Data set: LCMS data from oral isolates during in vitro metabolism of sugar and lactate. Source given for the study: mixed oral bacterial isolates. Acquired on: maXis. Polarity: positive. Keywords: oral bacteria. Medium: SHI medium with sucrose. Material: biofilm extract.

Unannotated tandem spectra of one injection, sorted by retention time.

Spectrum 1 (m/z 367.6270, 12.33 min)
311.021(100)
362.403(100)
266.967(97)
201.009(94)
360.118(90)
185.082(88)
324.325(85)
184.072(75)
123.115(72)
319.264(72)

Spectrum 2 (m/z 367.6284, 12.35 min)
184.068(100)
164.033(60)
365.270(52)
80.906(50)
264.058(45)
132.103(44)
324.323(43)
228.199(41)
311.262(41)
325.352(41)

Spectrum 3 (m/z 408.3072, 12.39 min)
184.073(100)
264.267(55)
250.177(49)
266.172(28)
265.271(27)
221.173(19)
126.006(15)
185.073(13)
236.159(12)
267.113(11)

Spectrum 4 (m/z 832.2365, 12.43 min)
184.073(100)
832.234(17)
299.060(16)
355.066(11)
341.017(9)
167.051(9)
356.072(8)
239.095(8)
415.039(8)
359.027(8)

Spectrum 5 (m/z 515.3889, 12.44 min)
515.389(100)
276.151(14)
257.265(12)
473.113(12)
225.929(12)
202.847(11)
422.303(11)
96.951(11)
513.505(11)
318.788(10)

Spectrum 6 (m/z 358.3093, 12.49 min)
358.308(100)
105.069(22)
105.097(11)
219.215(11)
356.288(9)
109.098(9)
122.096(8)
106.071(8)
125.130(8)
203.057(8)

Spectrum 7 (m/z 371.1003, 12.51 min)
368.425(100)
369.429(85)
355.071(60)
266.999(43)
299.064(30)
357.063(28)
285.007(24)
268.973(21)
188.851(17)
286.009(17)

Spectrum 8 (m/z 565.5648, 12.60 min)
284.293(100)
282.278(49)
565.563(43)
310.312(23)
285.295(20)
309.277(11)
325.334(11)
301.300(11)
321.174(10)
212.063(10)

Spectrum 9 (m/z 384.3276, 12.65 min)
384.327(100)
105.068(37)
122.094(23)
109.104(17)
334.974(17)
382.329(15)
365.254(15)
340.358(14)
147.069(14)
142.943(13)

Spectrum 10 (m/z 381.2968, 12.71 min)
381.296(100)
341.177(4)
135.122(4)
265.254(4)
365.300(4)
149.133(4)
246.185(4)
264.281(4)
339.191(4)
163.148(4)

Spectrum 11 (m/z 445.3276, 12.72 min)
445.328(100)
214.145(11)
235.057(9)
181.052(8)
187.134(8)
223.069(8)
127.113(8)
316.082(8)
421.299(7)
294.141(7)

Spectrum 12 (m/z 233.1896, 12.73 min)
233.190(100)
151.071(16)
217.158(16)
177.092(15)
161.091(13)
180.972(11)
190.105(10)
210.887(10)
231.121(10)
195.245(10)
